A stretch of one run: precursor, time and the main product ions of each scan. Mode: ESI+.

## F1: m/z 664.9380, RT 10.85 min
| idx | Peak m/z | abundance |
| --- | --- | --- |
| 1 | 144.0733 | 7 |
| 2 | 166.0851 | 6 |
| 3 | 177.1137 | 7 |
| 4 | 377.2211 | 6 |
| 5 | 664.9375 | 100 |

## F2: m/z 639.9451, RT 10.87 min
| idx | Peak m/z | abundance |
| --- | --- | --- |
| 1 | 133.0847 | 100 |
| 2 | 144.0756 | 57 |
| 3 | 155.1007 | 23 |
| 4 | 166.0890 | 36 |
| 5 | 177.1131 | 56 |
| 6 | 178.1195 | 20 |
| 7 | 188.0999 | 67 |
| 8 | 221.1366 | 31 |
| 9 | 265.1660 | 19 |
| 10 | 309.1935 | 21 |
| 11 | 333.1887 | 35 |
| 12 | 377.2138 | 43 |
| 13 | 419.2157 | 19 |
| 14 | 421.2458 | 38 |
| 15 | 479.2444 | 23 |
| 16 | 499.3577 | 29 |
| 17 | 543.3826 | 23 |
| 18 | 611.3204 | 21 |
| 19 | 613.3354 | 36 |

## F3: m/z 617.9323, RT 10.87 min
| idx | Peak m/z | abundance |
| --- | --- | --- |
| 1 | 124.0790 | 11 |
| 2 | 133.0857 | 48 |
| 3 | 144.0758 | 25 |
| 4 | 166.0890 | 29 |
| 5 | 175.0911 | 9 |
| 6 | 177.1123 | 42 |
| 7 | 188.1039 | 27 |
| 8 | 210.1149 | 16 |
| 9 | 221.1376 | 29 |
| 10 | 227.2063 | 9 |
| 11 | 333.1862 | 14 |
| 12 | 377.2129 | 18 |
| 13 | 421.2414 | 22 |
| 14 | 441.3287 | 10 |
| 15 | 443.3078 | 9 |
| 16 | 455.3304 | 10 |
| 17 | 525.2952 | 9 |
| 18 | 551.3010 | 9 |
| 19 | 613.3464 | 16 |
| 20 | 615.4438 | 100 |

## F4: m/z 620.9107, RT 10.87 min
| idx | Peak m/z | abundance |
| --- | --- | --- |
| 1 | 133.0859 | 6 |
| 2 | 144.0754 | 10 |
| 3 | 166.0878 | 4 |
| 4 | 177.1127 | 7 |
| 5 | 188.1043 | 3 |
| 6 | 232.1283 | 2 |
| 7 | 255.2308 | 4 |
| 8 | 377.2158 | 6 |
| 9 | 421.2323 | 4 |
| 10 | 513.3859 | 4 |
| 11 | 620.9105 | 100 |

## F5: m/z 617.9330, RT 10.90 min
| idx | Peak m/z | abundance |
| --- | --- | --- |
| 1 | 89.0565 | 20 |
| 2 | 111.1139 | 15 |
| 3 | 117.0909 | 18 |
| 4 | 133.0854 | 100 |
| 5 | 144.0738 | 45 |
| 6 | 155.0948 | 15 |
| 7 | 166.0900 | 50 |
| 8 | 177.1107 | 75 |
| 9 | 188.1005 | 33 |
| 10 | 210.1116 | 14 |
| 11 | 219.1214 | 13 |
| 12 | 221.1387 | 28 |
| 13 | 289.1655 | 17 |
| 14 | 309.2003 | 12 |
| 15 | 333.1922 | 34 |
| 16 | 377.2112 | 28 |
| 17 | 421.2373 | 19 |
| 18 | 499.3588 | 14 |
| 19 | 501.3333 | 17 |
| 20 | 527.3961 | 13 |
| 21 | 613.3319 | 15 |
| 22 | 615.4460 | 50 |

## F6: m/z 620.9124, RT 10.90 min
| idx | Peak m/z | abundance |
| --- | --- | --- |
| 1 | 133.0864 | 7 |
| 2 | 144.0771 | 7 |
| 3 | 166.0879 | 3 |
| 4 | 177.1138 | 4 |
| 5 | 188.0995 | 3 |
| 6 | 377.2131 | 4 |
| 7 | 385.2634 | 3 |
| 8 | 421.2311 | 5 |
| 9 | 515.3604 | 4 |
| 10 | 613.3406 | 4 |
| 11 | 620.9115 | 100 |

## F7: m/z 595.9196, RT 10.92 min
| idx | Peak m/z | abundance |
| --- | --- | --- |
| 1 | 124.0769 | 15 |
| 2 | 133.0845 | 100 |
| 3 | 144.0753 | 33 |
| 4 | 166.0882 | 39 |
| 5 | 175.0947 | 15 |
| 6 | 177.1120 | 61 |
| 7 | 188.1021 | 21 |
| 8 | 199.0974 | 16 |
| 9 | 210.1166 | 14 |
| 10 | 221.1420 | 32 |
| 11 | 227.2017 | 13 |
| 12 | 241.1796 | 13 |
| 13 | 311.2970 | 20 |
| 14 | 333.1848 | 34 |
| 15 | 375.1944 | 12 |
| 16 | 377.2114 | 39 |
| 17 | 419.2256 | 22 |
| 18 | 421.2390 | 30 |
| 19 | 471.3293 | 14 |
| 20 | 479.2486 | 18 |
| 21 | 525.2828 | 13 |
| 22 | 569.3085 | 13 |

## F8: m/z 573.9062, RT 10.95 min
| idx | Peak m/z | abundance |
| --- | --- | --- |
| 1 | 133.0860 | 100 |
| 2 | 144.0746 | 50 |
| 3 | 166.0906 | 64 |
| 4 | 177.1104 | 62 |
| 5 | 221.1359 | 39 |
| 6 | 377.2222 | 43 |
| 7 | 419.2278 | 24 |
| 8 | 421.2450 | 30 |
| 9 | 525.2855 | 22 |
| 10 | 569.3146 | 42 |
| 11 | 571.4231 | 26 |

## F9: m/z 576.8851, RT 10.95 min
| idx | Peak m/z | abundance |
| --- | --- | --- |
| 1 | 133.0835 | 14 |
| 2 | 144.0772 | 10 |
| 3 | 177.1102 | 6 |
| 4 | 188.1037 | 4 |
| 5 | 377.2159 | 4 |
| 6 | 576.8853 | 100 |

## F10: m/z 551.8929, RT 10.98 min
| idx | Peak m/z | abundance |
| --- | --- | --- |
| 1 | 133.0865 | 100 |
| 2 | 144.0765 | 33 |
| 3 | 166.0858 | 32 |
| 4 | 177.1093 | 93 |
| 5 | 210.1155 | 50 |
| 6 | 221.1373 | 46 |
| 7 | 333.1881 | 52 |
| 8 | 377.2152 | 36 |

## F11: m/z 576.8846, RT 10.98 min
| idx | Peak m/z | abundance |
| --- | --- | --- |
| 1 | 133.0858 | 13 |
| 2 | 144.0771 | 13 |
| 3 | 166.0859 | 14 |
| 4 | 377.2166 | 9 |
| 5 | 576.8848 | 100 |

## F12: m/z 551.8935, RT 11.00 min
| idx | Peak m/z | abundance |
| --- | --- | --- |
| 1 | 102.0627 | 19 |
| 2 | 131.0721 | 20 |
| 3 | 133.0832 | 63 |
| 4 | 144.0753 | 93 |
| 5 | 166.0894 | 24 |
| 6 | 177.1118 | 100 |
| 7 | 221.1357 | 40 |
| 8 | 265.1699 | 19 |
| 9 | 289.1684 | 23 |
| 10 | 333.1899 | 22 |
| 11 | 377.2135 | 32 |
| 12 | 421.2412 | 24 |
| 13 | 481.2530 | 23 |
| 14 | 525.2849 | 39 |

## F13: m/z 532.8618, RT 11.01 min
| idx | Peak m/z | abundance |
| --- | --- | --- |
| 1 | 133.0862 | 9 |
| 2 | 144.0747 | 11 |
| 3 | 166.0914 | 8 |
| 4 | 177.1111 | 11 |
| 5 | 377.2087 | 10 |
| 6 | 532.8591 | 100 |

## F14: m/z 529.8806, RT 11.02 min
| idx | Peak m/z | abundance |
| --- | --- | --- |
| 1 | 133.0865 | 100 |
| 2 | 144.0757 | 77 |
| 3 | 155.1000 | 27 |
| 4 | 166.0885 | 30 |
| 5 | 177.1129 | 70 |
| 6 | 188.1031 | 66 |
| 7 | 221.1372 | 40 |
| 8 | 289.1685 | 30 |
| 9 | 333.1880 | 20 |
| 10 | 377.2169 | 45 |
| 11 | 378.2169 | 21 |
| 12 | 419.2239 | 22 |
| 13 | 469.3788 | 18 |
| 14 | 525.2896 | 36 |

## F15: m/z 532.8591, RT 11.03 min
| idx | Peak m/z | abundance |
| --- | --- | --- |
| 1 | 144.0776 | 13 |
| 2 | 177.1094 | 13 |
| 3 | 199.0947 | 6 |
| 4 | 525.2878 | 6 |
| 5 | 532.8589 | 100 |

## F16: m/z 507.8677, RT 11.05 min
| idx | Peak m/z | abundance |
| --- | --- | --- |
| 1 | 133.0852 | 100 |
| 2 | 144.0756 | 62 |
| 3 | 166.0863 | 59 |
| 4 | 177.1117 | 86 |
| 5 | 221.1346 | 25 |
| 6 | 377.2137 | 48 |
| 7 | 481.2567 | 43 |

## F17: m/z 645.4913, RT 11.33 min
| idx | Peak m/z | abundance |
| --- | --- | --- |
| 1 | 643.4644 | 1 |
| 2 | 645.4897 | 100 |

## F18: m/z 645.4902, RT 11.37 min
| idx | Peak m/z | abundance |
| --- | --- | --- |
| 1 | 643.4721 | 6 |
| 2 | 645.4901 | 100 |

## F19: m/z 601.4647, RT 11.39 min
| idx | Peak m/z | abundance |
| --- | --- | --- |
| 1 | 601.4648 | 100 |

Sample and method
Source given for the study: Homo sapiens
MS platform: maXis
Preparation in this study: Dust extracts analysed by reversed-phase LC on a Bruker maXis QTOF, positive mode data-dependent MS/MS, m/z 50-2000, 16 min gradient.
Material: child mattress dust
Health: asthma
Project: Mattress Dust
MassIVE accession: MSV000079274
